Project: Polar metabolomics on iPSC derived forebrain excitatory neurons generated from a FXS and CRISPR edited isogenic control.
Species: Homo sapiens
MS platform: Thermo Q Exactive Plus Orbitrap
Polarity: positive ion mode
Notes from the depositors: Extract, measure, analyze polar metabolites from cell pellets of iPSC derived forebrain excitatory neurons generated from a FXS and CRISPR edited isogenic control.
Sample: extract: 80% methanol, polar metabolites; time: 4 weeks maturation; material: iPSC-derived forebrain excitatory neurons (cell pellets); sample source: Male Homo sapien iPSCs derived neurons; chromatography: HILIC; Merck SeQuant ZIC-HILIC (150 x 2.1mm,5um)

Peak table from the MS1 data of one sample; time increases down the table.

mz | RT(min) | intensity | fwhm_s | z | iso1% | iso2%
156.981 | 10.33 | 3.8e4 | 109 | - | - | -
617.948 | 10.35 | 2.5e5 | 20 | - | - | -
283.165 | 10.35 | 2.2e4 | 16 | - | - | -
140.071 | 10.38 | 1.1e5 | 13 | - | - | -
706.511 | 10.38 | 7.6e4 | 17 | - | - | -
261.037 | 10.38 | 6.9e4 | 12 | - | - | -
137.059 | 10.38 | 4.8e4 | 47 | - | - | -
237.955 | 10.38 | 2.6e4 | 35 | - | - | -
187.108 | 10.38 | 2.5e4 | 23 | - | - | -
120.056 | 10.38 | 2.4e4 | 26 | - | - | -
238.180 | 10.38 | 2.1e4 | 12 | - | - | -
427.095 | 10.40 | 8.6e4 | 15 | - | - | -
744.082 | 10.40 | 5.5e4 | 12 | - | - | -
104.037 | 10.40 | 3.5e4 | 39 | - | - | -
283.019 | 10.40 | 3.4e4 | 10 | - | - | -
348.070 | 10.40 | 3.3e4 | 23 | - | - | -
128.107 | 10.40 | 2.4e4 | 6 | - | - | -
112.040 | 10.40 | 2.4e4 | 20 | - | - | -
102.055 | 10.43 | 2.4e5 | 13 | - | - | -
620.072 | 10.43 | 7.0e4 | 7 | - | - | -
138.066 | 10.43 | 5.4e4 | 34 | - | - | -
705.795 | 10.43 | 5.3e4 | 19 | - | - | -
171.076 | 10.43 | 4.8e4 | 13 | - | - | -
538.168 | 10.43 | 4.8e4 | 10 | - | - | -
134.081 | 10.43 | 3.8e4 | 73 | - | - | -
475.203 | 10.43 | 3.3e4 | 7 | - | - | -
392.166 | 10.43 | 3.0e4 | 10 | - | - | -
154.098 | 10.43 | 2.8e4 | 63 | - | - | -
326.280 | 10.43 | 2.4e4 | 25 | - | - | -
157.061 | 10.43 | 2.2e4 | 15 | - | - | -
144.048 | 10.45 | 4.3e5 | 35 | - | - | -
287.087 | 10.45 | 3.7e5 | 12 | 1 | 13 | -
631.170 | 10.45 | 2.7e5 | 9 | 1 | 35 | -
158.045 | 10.45 | 2.3e5 | 12 | - | - | -
269.077 | 10.45 | 1.4e5 | 12 | - | - | -
343.054 | 10.45 | 1.4e5 | 12 | - | - | -
263.087 | 10.45 | 1.3e5 | 13 | - | - | -
241.082 | 10.45 | 1.1e5 | 12 | - | - | -
408.161 | 10.45 | 1.0e5 | 9 | - | - | -
366.150 | 10.45 | 8.7e4 | 9 | - | - | -
619.822 | 10.45 | 5.5e4 | 13 | - | - | -
198.080 | 10.45 | 4.8e4 | 89 | - | - | -
245.077 | 10.45 | 4.4e4 | 10 | - | - | -
446.117 | 10.45 | 4.2e4 | 12 | - | - | -
209.128 | 10.45 | 3.7e4 | 218 | - | - | -
538.998 | 10.45 | 3.1e4 | 9 | - | - | -
266.109 | 10.45 | 3.0e4 | 23 | - | - | -
149.071 | 10.45 | 3.0e4 | 143 | - | - | -
447.039 | 10.47 | 7.4e4 | 13 | - | - | -
165.102 | 10.47 | 5.8e4 | 90 | - | - | -
318.058 | 10.47 | 4.4e4 | 20 | - | - | -
469.021 | 10.47 | 3.8e4 | 9 | - | - | -
136.039 | 10.47 | 3.7e4 | 9 | - | - | -
182.092 | 10.47 | 2.5e4 | 22 | - | - | -
415.884 | 10.47 | 1.9e4 | 12 | - | - | -
118.091 | 10.50 | 7.4e4 | 28 | - | - | -
277.103 | 10.50 | 7.4e4 | 12 | - | - | -
349.062 | 10.50 | 6.6e4 | 13 | - | - | -
619.947 | 10.50 | 4.9e4 | 20 | - | - | -
452.843 | 10.52 | 6.5e4 | 54 | - | - | -
708.510 | 10.52 | 4.2e4 | 23 | - | - | -
164.107 | 10.52 | 2.1e4 | 19 | - | - | -
295.094 | 10.55 | 3.4e4 | 7 | - | - | -
111.044 | 10.55 | 3.3e4 | 69 | - | - | -
177.958 | 10.55 | 2.8e4 | 28 | - | - | -
286.237 | 10.55 | 2.5e4 | 19 | - | - | -
128.144 | 10.55 | 2.1e4 | 15 | - | - | -
373.911 | 10.57 | 1.0e5 | 71 | - | - | -
442.147 | 10.57 | 6.5e4 | 13 | - | - | -
150.091 | 10.57 | 3.1e4 | 23 | - | - | -
243.074 | 10.57 | 2.7e4 | 13 | - | - | -
336.140 | 10.60 | 7.2e4 | 13 | - | - | -
313.064 | 10.60 | 5.2e4 | 9 | - | - | -
183.975 | 10.60 | 3.8e4 | 26 | - | - | -
456.840 | 10.60 | 3.7e4 | 61 | - | - | -
293.945 | 10.60 | 3.4e4 | 120 | - | - | -
336.092 | 10.60 | 2.5e4 | 9 | - | - | -
296.098 | 10.60 | 2.1e4 | 13 | - | - | -
140.071 | 10.62 | 8.3e4 | 10 | - | - | -
118.099 | 10.62 | 3.2e4 | 13 | - | - | -
181.097 | 10.62 | 2.9e4 | 20 | - | - | -
480.829 | 10.62 | 2.4e4 | 16 | - | - | -
178.059 | 10.62 | 2.3e4 | 23 | - | - | -
179.118 | 10.62 | 2.3e4 | 26 | - | - | -
482.806 | 10.62 | 2.3e4 | 12 | - | - | -
221.017 | 10.62 | 2.1e4 | 15 | - | - | -
165.068 | 10.62 | 2.1e4 | 22 | - | - | -
242.642 | 10.65 | 3.1e5 | 15 | - | - | -
291.082 | 10.65 | 7.8e4 | 10 | - | - | -
236.995 | 10.65 | 2.7e4 | 35 | - | - | -
173.165 | 10.65 | 2.7e4 | 16 | - | - | -
112.059 | 10.65 | 2.6e4 | 23 | - | - | -
335.931 | 10.65 | 2.4e4 | 12 | - | - | -
170.093 | 10.65 | 2.3e4 | 22 | - | - | -
196.133 | 10.65 | 1.9e4 | 13 | - | - | -
142.948 | 10.67 | 3.7e5 | 50 | - | - | -
357.934 | 10.67 | 1.2e5 | 77 | 1 | 15 | -
358.876 | 10.67 | 7.6e4 | 61 | - | - | -
354.866 | 10.67 | 6.1e4 | 47 | - | - | -
710.363 | 10.67 | 6.0e4 | 25 | - | - | -
474.825 | 10.67 | 4.5e4 | 28 | - | - | -
240.925 | 10.67 | 3.8e4 | 58 | - | - | -
376.848 | 10.67 | 3.2e4 | 23 | - | - | -
322.873 | 10.67 | 3.2e4 | 18 | - | - | -
197.129 | 10.67 | 3.0e4 | 106 | - | - | -
354.036 | 10.67 | 2.8e4 | 23 | - | - | -
147.065 | 10.67 | 2.7e4 | 20 | - | - | -
105.070 | 10.67 | 2.4e4 | 15 | - | - | -
323.145 | 10.67 | 2.2e4 | 10 | - | - | -
380.858 | 10.69 | 1.3e5 | 41 | - | - | -
382.865 | 10.69 | 6.0e4 | 23 | - | - | -
709.646 | 10.69 | 4.2e4 | 10 | - | - | -
277.967 | 10.69 | 3.4e4 | 44 | - | - | -
710.505 | 10.69 | 2.5e4 | 7 | - | - | -
262.907 | 10.72 | 1.8e5 | 39 | - | - | -
709.934 | 10.72 | 1.2e5 | 18 | - | - | -
140.082 | 10.72 | 1.1e5 | 124 | - | - | -
243.143 | 10.72 | 8.3e4 | 15 | - | - | -
379.915 | 10.72 | 7.1e4 | 45 | - | - | -
827.920 | 10.72 | 4.9e4 | 7 | 3 | 95 | -
828.422 | 10.72 | 4.6e4 | 18 | - | - | -
395.893 | 10.72 | 4.3e4 | 48 | - | - | -
621.317 | 10.72 | 4.2e4 | 12 | - | - | -
340.081 | 10.72 | 3.9e4 | 10 | - | - | -
418.842 | 10.72 | 2.2e4 | 16 | - | - | -
168.065 | 10.72 | 1.7e4 | 16 | - | - | -
140.071 | 10.74 | 9.7e4 | 13 | - | - | -
436.866 | 10.74 | 7.7e4 | 53 | - | - | -
118.090 | 10.74 | 7.3e4 | 128 | - | - | -
710.220 | 10.74 | 7.1e4 | 19 | - | - | -
124.041 | 10.74 | 6.7e4 | 44 | - | - | -
828.087 | 10.74 | 6.7e4 | 18 | - | - | -
104.111 | 10.74 | 5.1e4 | 28 | - | - | -
316.961 | 10.74 | 5.1e4 | 32 | - | - | -
74.101 | 10.74 | 4.8e4 | 16 | - | - | -
402.839 | 10.74 | 3.9e4 | 23 | - | - | -
205.004 | 10.74 | 2.6e4 | 25 | - | - | -
360.883 | 10.74 | 2.6e4 | 12 | - | - | -
283.967 | 10.74 | 2.0e4 | 18 | - | - | -
107.049 | 10.74 | 1.9e4 | 13 | - | - | -
118.069 | 10.74 | 1.9e4 | 19 | - | - | -
132.102 | 10.77 | 4.6e5 | 12 | - | - | -
710.077 | 10.77 | 1.3e5 | 15 | - | - | -
458.848 | 10.77 | 6.8e4 | 28 | - | - | -
306.082 | 10.77 | 5.4e4 | 12 | - | - | -
300.970 | 10.77 | 4.4e4 | 13 | - | - | -
500.817 | 10.77 | 2.4e4 | 19 | - | - | -
124.938 | 10.77 | 2.3e4 | 19 | - | - | -
350.895 | 10.79 | 2.8e4 | 22 | - | - | -
238.180 | 10.79 | 2.7e4 | 25 | - | - | -
123.040 | 10.82 | 4.6e5 | 12 | 1 | 12 | -
100.112 | 10.82 | 3.3e5 | 7 | - | - | -
203.150 | 10.82 | 1.4e5 | 19 | - | - | -
257.006 | 10.82 | 1.0e5 | 12 | - | - | -
278.987 | 10.82 | 5.4e4 | 12 | - | - | -
709.790 | 10.84 | 7.4e4 | 18 | - | - | -
170.129 | 10.84 | 2.7e4 | 63 | - | - | -
238.144 | 10.84 | 2.7e4 | 12 | - | - | -
137.107 | 10.84 | 2.0e4 | 19 | - | - | -
120.091 | 10.86 | 5.5e4 | 164 | - | - | -
157.074 | 10.86 | 2.7e4 | 19 | - | - | -
229.235 | 10.86 | 2.3e4 | 23 | - | - | -
126.103 | 10.86 | 2.2e4 | 23 | - | - | -
285.200 | 10.86 | 2.0e4 | 31 | - | - | -
364.080 | 10.89 | 9.0e4 | 13 | - | - | -
89.108 | 10.89 | 2.3e4 | 16 | - | - | -
188.176 | 10.91 | 6.0e4 | 42 | - | - | -
173.128 | 10.91 | 4.0e4 | 31 | - | - | -
262.050 | 10.91 | 3.1e4 | 18 | - | - | -
149.082 | 10.91 | 3.0e4 | 146 | - | - | -
749.081 | 10.91 | 2.7e4 | 10 | - | - | -
691.060 | 10.91 | 2.7e4 | 12 | - | - | -
635.141 | 10.94 | 3.2e5 | 12 | 1 | 26 | 12
111.056 | 10.94 | 2.7e5 | 292 | - | - | -
140.071 | 10.94 | 6.5e4 | 18 | - | - | -
248.076 | 10.94 | 6.1e4 | 13 | - | - | -
444.031 | 10.94 | 5.1e4 | 42 | - | - | -
657.123 | 10.94 | 4.2e4 | 10 | - | - | -
710.506 | 10.94 | 3.2e4 | 13 | - | - | -
203.184 | 10.94 | 2.7e4 | 89 | - | - | -
128.144 | 10.94 | 2.5e4 | 16 | - | - | -
167.013 | 10.94 | 2.3e4 | 18 | - | - | -
118.082 | 10.96 | 7.5e4 | 44 | - | - | -
277.103 | 10.96 | 3.6e4 | 12 | - | - | -
484.116 | 10.96 | 3.5e4 | 7 | - | - | -
365.105 | 10.96 | 2.9e4 | 73 | - | - | -
307.083 | 10.99 | 2.6e5 | 12 | 2 | 24 | -
669.079 | 10.99 | 1.7e5 | 15 | 1 | 47 | 55
212.085 | 10.99 | 7.7e4 | 89 | - | - | -
308.091 | 10.99 | 4.2e4 | 25 | - | - | -
733.106 | 10.99 | 2.9e4 | 10 | - | - | -
711.125 | 10.99 | 2.2e4 | 9 | - | - | -
278.202 | 10.99 | 2.1e4 | 10 | - | - | -
226.107 | 10.99 | 1.8e4 | 31 | - | - | -
83.061 | 11.01 | 2.9e5 | 227 | - | - | -
263.087 | 11.01 | 1.1e5 | 12 | - | - | -
164.107 | 11.01 | 2.6e4 | 13 | - | - | -
223.119 | 11.01 | 2.5e4 | 15 | - | - | -
120.056 | 11.01 | 2.5e4 | 18 | - | - | -
755.089 | 11.01 | 2.4e4 | 7 | - | - | -
195.113 | 11.01 | 2.3e4 | 71 | - | - | -
257.149 | 11.01 | 2.2e4 | 13 | - | - | -
107.049 | 11.01 | 2.1e4 | 25 | - | - | -
119.093 | 11.01 | 2.0e4 | 38 | - | - | -
70.066 | 11.04 | 2.2e5 | 19 | - | - | -
245.077 | 11.04 | 7.4e4 | 12 | - | - | -
186.077 | 11.04 | 3.0e4 | 9 | - | - | -
123.081 | 11.04 | 2.2e4 | 64 | - | - | -
373.322 | 11.04 | 1.9e4 | 18 | - | - | -
249.072 | 11.06 | 1.8e5 | 13 | - | - | -
73.077 | 11.06 | 1.0e5 | 150 | - | - | -
271.053 | 11.06 | 5.0e4 | 12 | - | - | -
162.076 | 11.06 | 2.6e4 | 44 | - | - | -
285.069 | 11.06 | 2.4e4 | 10 | - | - | -
354.857 | 11.06 | 2.3e4 | 12 | - | - | -
373.901 | 11.08 | 4.9e4 | 12 | - | - | -
280.162 | 11.08 | 3.3e4 | 130 | - | - | -
153.066 | 11.08 | 2.9e4 | 72 | - | - | -
262.888 | 11.11 | 1.2e5 | 12 | - | - | -
316.951 | 11.11 | 3.5e4 | 15 | - | - | -
218.975 | 11.11 | 3.4e4 | 12 | - | - | -
357.924 | 11.11 | 3.3e4 | 12 | - | - | -
275.925 | 11.11 | 2.4e4 | 7 | - | - | -
260.001 | 11.11 | 2.4e4 | 9 | - | - | -
275.175 | 11.11 | 2.1e4 | 20 | - | - | -
160.116 | 11.11 | 1.9e4 | 15 | - | - | -
142.939 | 11.13 | 2.1e5 | 13 | - | - | -
164.921 | 11.13 | 1.1e5 | 18 | - | - | -
278.910 | 11.13 | 5.4e4 | 22 | - | - | -
506.958 | 11.13 | 3.3e4 | 23 | - | - | -
152.057 | 11.13 | 3.1e4 | 37 | - | - | -
256.928 | 11.13 | 2.8e4 | 15 | - | - | -
159.076 | 11.13 | 2.1e4 | 26 | - | - | -
171.157 | 11.13 | 1.8e4 | 15 | - | - | -
183.965 | 11.16 | 4.6e4 | 13 | - | - | -
179.093 | 11.16 | 2.8e4 | 9 | - | - | -
297.907 | 11.16 | 2.5e4 | 9 | - | - | -
300.974 | 11.16 | 2.5e4 | 10 | - | - | -
354.026 | 11.16 | 2.4e4 | 6 | - | - | -
211.200 | 11.16 | 2.2e4 | 15 | - | - | -
84.056 | 11.16 | 1.9e4 | 9 | - | - | -
136.112 | 11.16 | 1.8e4 | 13 | - | - | -
96.056 | 11.16 | 1.7e4 | 10 | - | - | -
100.112 | 11.18 | 3.5e5 | 31 | - | - | -
484.976 | 11.18 | 9.2e4 | 23 | - | - | -
124.041 | 11.18 | 7.5e4 | 29 | - | - | -
118.082 | 11.18 | 7.0e4 | 20 | - | - | -
262.897 | 11.18 | 3.9e4 | 20 | - | - | -
502.002 | 11.18 | 3.7e4 | 20 | - | - | -
379.906 | 11.18 | 2.7e4 | 10 | - | - | -
104.037 | 11.18 | 2.6e4 | 36 | - | - | -
227.102 | 11.18 | 2.5e4 | 95 | - | - | -
140.021 | 11.18 | 2.4e4 | 12 | - | - | -
122.060 | 11.18 | 2.2e4 | 44 | - | - | -
143.040 | 11.23 | 3.0e4 | 26 | - | - | -
188.129 | 11.23 | 2.6e4 | 34 | - | - | -
164.128 | 11.26 | 3.7e5 | 25 | 1 | 10 | -
140.071 | 11.26 | 6.3e4 | 60 | - | - | -
143.118 | 11.26 | 3.2e4 | 50 | - | - | -
81.070 | 11.26 | 2.6e4 | 13 | - | - | -
167.013 | 11.26 | 2.0e4 | 13 | - | - | -
188.107 | 11.26 | 1.9e4 | 36 | - | - | -
95.061 | 11.28 | 3.9e5 | 7 | - | - | -
82.066 | 11.28 | 2.8e4 | 57 | - | - | -
165.068 | 11.28 | 2.3e4 | 19 | - | - | -
181.097 | 11.28 | 2.2e4 | 13 | - | - | -
209.154 | 11.28 | 2.0e4 | 12 | - | - | -
183.113 | 11.28 | 2.0e4 | 15 | - | - | -
114.092 | 11.30 | 3.8e5 | 10 | - | - | -
250.093 | 11.30 | 4.2e4 | 115 | - | - | -
104.104 | 11.30 | 3.4e4 | 41 | - | - | -
266.115 | 11.30 | 2.4e4 | 19 | - | - | -
74.103 | 11.30 | 2.0e4 | 16 | - | - | -
167.107 | 11.30 | 2.0e4 | 20 | - | - | -
452.844 | 11.33 | 6.3e4 | 31 | - | - | -
436.866 | 11.33 | 5.8e4 | 39 | - | - | -
259.957 | 11.33 | 4.0e4 | 100 | - | - | -
358.233 | 11.33 | 3.2e4 | 35 | - | - | -
332.885 | 11.33 | 3.1e4 | 55 | - | - | -
199.108 | 11.33 | 2.5e4 | 109 | - | - | -
223.119 | 11.33 | 2.4e4 | 16 | - | - | -
112.112 | 11.33 | 2.4e4 | 22 | - | - | -
238.180 | 11.33 | 2.3e4 | 41 | - | - | -
262.907 | 11.35 | 2.2e5 | 84 | - | - | -
373.911 | 11.35 | 7.6e4 | 39 | - | - | -
222.112 | 11.35 | 4.5e4 | 99 | - | - | -
606.084 | 11.35 | 2.3e4 | 9 | - | - | -
362.985 | 11.35 | 2.2e4 | 13 | - | - | -
112.040 | 11.35 | 1.7e4 | 13 | - | - | -
96.081 | 11.38 | 2.2e5 | 135 | - | - | -
380.858 | 11.38 | 9.2e4 | 55 | - | - | -
137.082 | 11.38 | 3.2e4 | 131 | - | - | -
398.265 | 11.38 | 2.0e4 | 34 | - | - | -
168.113 | 11.38 | 1.9e4 | 13 | - | - | -
115.123 | 11.40 | 1.8e5 | 103 | - | - | -
379.916 | 11.40 | 8.1e4 | 81 | - | - | -
458.848 | 11.40 | 5.8e4 | 51 | - | - | -
430.862 | 11.40 | 3.8e4 | 47 | - | - | -
350.895 | 11.40 | 2.3e4 | 13 | - | - | -
335.931 | 11.40 | 2.1e4 | 12 | - | - | -
384.967 | 11.40 | 2.1e4 | 13 | - | - | -
456.840 | 11.40 | 2.0e4 | 18 | - | - | -
83.050 | 11.40 | 1.9e4 | 19 | - | - | -
137.984 | 11.40 | 1.8e4 | 10 | - | - | -
185.990 | 11.43 | 2.8e4 | 58 | - | - | -
170.081 | 11.43 | 2.3e4 | 7 | - | - | -
182.118 | 11.43 | 2.3e4 | 9 | - | - | -
160.133 | 11.43 | 2.0e4 | 19 | - | - | -
240.108 | 11.43 | 1.8e4 | 12 | - | - | -
483.991 | 11.45 | 3.4e4 | 16 | - | - | -
157.074 | 11.45 | 2.3e4 | 10 | - | - | -
212.164 | 11.45 | 2.2e4 | 29 | - | - | -
203.107 | 11.45 | 2.1e4 | 42 | - | - | -
496.807 | 11.47 | 3.5e4 | 45 | - | - | -
172.146 | 11.47 | 2.8e4 | 9 | - | - | -
192.102 | 11.47 | 2.2e4 | 35 | - | - | -
128.144 | 11.47 | 2.1e4 | 22 | - | - | -
137.107 | 11.47 | 2.0e4 | 10 | - | - | -
70.066 | 11.50 | 2.4e5 | 12 | - | - | -
395.893 | 11.50 | 4.7e4 | 31 | - | - | -
237.955 | 11.50 | 3.1e4 | 61 | - | - | -
232.169 | 11.50 | 2.6e4 | 39 | - | - | -
196.133 | 11.50 | 2.3e4 | 13 | - | - | -
290.269 | 11.50 | 2.1e4 | 7 | - | - | -
220.097 | 11.50 | 1.9e4 | 15 | - | - | -
439.882 | 11.50 | 1.9e4 | 13 | - | - | -
95.061 | 11.52 | 3.5e5 | 16 | - | - | -
189.160 | 11.52 | 1.5e5 | 19 | - | - | -
382.865 | 11.52 | 7.5e4 | 81 | - | - | -
474.826 | 11.52 | 4.8e4 | 48 | - | - | -
324.217 | 11.52 | 2.4e4 | 12 | - | - | -
399.890 | 11.52 | 2.1e4 | 20 | - | - | -
235.080 | 11.52 | 1.8e4 | 15 | - | - | -
300.983 | 11.55 | 6.8e4 | 84 | - | - | -
98.985 | 11.55 | 2.5e4 | 23 | - | - | -
107.049 | 11.55 | 1.9e4 | 6 | - | - | -
137.059 | 11.55 | 1.7e4 | 6 | - | - | -
240.925 | 11.57 | 3.5e4 | 80 | - | - | -
170.129 | 11.57 | 2.3e4 | 13 | - | - | -
112.059 | 11.57 | 2.2e4 | 23 | - | - | -
190.134 | 11.57 | 2.0e4 | 17 | - | - | -
285.200 | 11.60 | 2.6e4 | 102 | - | - | -
212.081 | 11.60 | 2.3e4 | 17 | - | - | -
360.871 | 11.60 | 2.1e4 | 7 | - | - | -
118.074 | 11.60 | 2.1e4 | 13 | - | - | -
112.112 | 11.60 | 2.0e4 | 9 | - | - | -
135.077 | 11.62 | 3.0e4 | 224 | - | - | -
143.049 | 11.62 | 2.6e4 | 25 | - | - | -
286.238 | 11.62 | 2.1e4 | 29 | - | - | -
172.146 | 11.62 | 2.1e4 | 9 | - | - | -
200.201 | 11.62 | 2.0e4 | 15 | - | - | -
108.056 | 11.62 | 2.0e4 | 13 | - | - | -
71.069 | 11.62 | 1.9e4 | 25 | - | - | -
74.117 | 11.62 | 1.8e4 | 13 | - | - | -
186.149 | 11.64 | 2.5e4 | 25 | - | - | -
297.242 | 11.64 | 1.9e4 | 10 | - | - | -
133.097 | 11.67 | 2.5e5 | 20 | - | - | -
118.082 | 11.67 | 7.2e4 | 32 | - | - | -
252.159 | 11.67 | 2.5e4 | 39 | - | - | -
170.093 | 11.67 | 1.7e4 | 10 | - | - | -
275.934 | 11.69 | 8.2e4 | 81 | - | - | -
244.896 | 11.69 | 2.8e4 | 52 | - | - | -
180.138 | 11.69 | 2.4e4 | 36 | - | - | -
100.112 | 11.72 | 3.9e5 | 23 | - | - | -
322.873 | 11.72 | 4.1e4 | 79 | - | - | -
240.108 | 11.72 | 2.4e4 | 7 | - | - | -
183.102 | 11.72 | 2.0e4 | 19 | - | - | -
183.113 | 11.72 | 1.8e4 | 9 | - | - | -
72.081 | 11.74 | 4.3e5 | 111 | - | - | -
70.066 | 11.74 | 2.5e5 | 89 | - | - | -
369.249 | 11.74 | 7.5e4 | 22 | - | - | -
221.186 | 11.74 | 5.2e4 | 61 | - | - | -
156.150 | 11.74 | 2.6e4 | 19 | - | - | -
157.074 | 11.74 | 2.2e4 | 15 | - | - | -
113.060 | 11.74 | 2.1e4 | 61 | - | - | -
95.061 | 11.76 | 3.6e5 | 15 | - | - | -
183.975 | 11.76 | 4.8e4 | 87 | - | - | -
402.840 | 11.76 | 3.5e4 | 79 | - | - | -
152.057 | 11.76 | 2.6e4 | 13 | - | - | -
176.923 | 11.76 | 2.5e4 | 17 | - | - | -
181.097 | 11.76 | 2.0e4 | 15 | - | - | -
235.180 | 11.76 | 1.7e4 | 15 | - | - | -
185.128 | 11.79 | 4.9e4 | 30 | - | - | -
256.890 | 11.79 | 2.8e4 | 58 | - | - | -
137.059 | 11.79 | 2.0e4 | 20 | - | - | -
119.049 | 11.79 | 2.0e4 | 23 | - | - | -
85.051 | 11.79 | 1.9e4 | 15 | - | - | -
228.123 | 11.81 | 2.9e4 | 17 | - | - | -
209.165 | 11.81 | 2.1e4 | 20 | - | - | -
192.102 | 11.81 | 1.8e4 | 25 | - | - | -
376.848 | 11.84 | 4.1e4 | 80 | - | - | -
140.021 | 11.84 | 2.6e4 | 51 | - | - | -
324.217 | 11.84 | 2.5e4 | 19 | - | - | -
297.916 | 11.86 | 9.3e4 | 84 | - | - | -
354.866 | 11.86 | 7.6e4 | 77 | - | - | -
300.892 | 11.86 | 7.4e4 | 84 | - | - | -
154.098 | 11.86 | 2.8e4 | 76 | - | - | -
277.967 | 11.86 | 2.8e4 | 86 | - | - | -
340.267 | 11.86 | 2.3e4 | 51 | - | - | -
132.056 | 11.86 | 2.1e4 | 42 | - | - | -
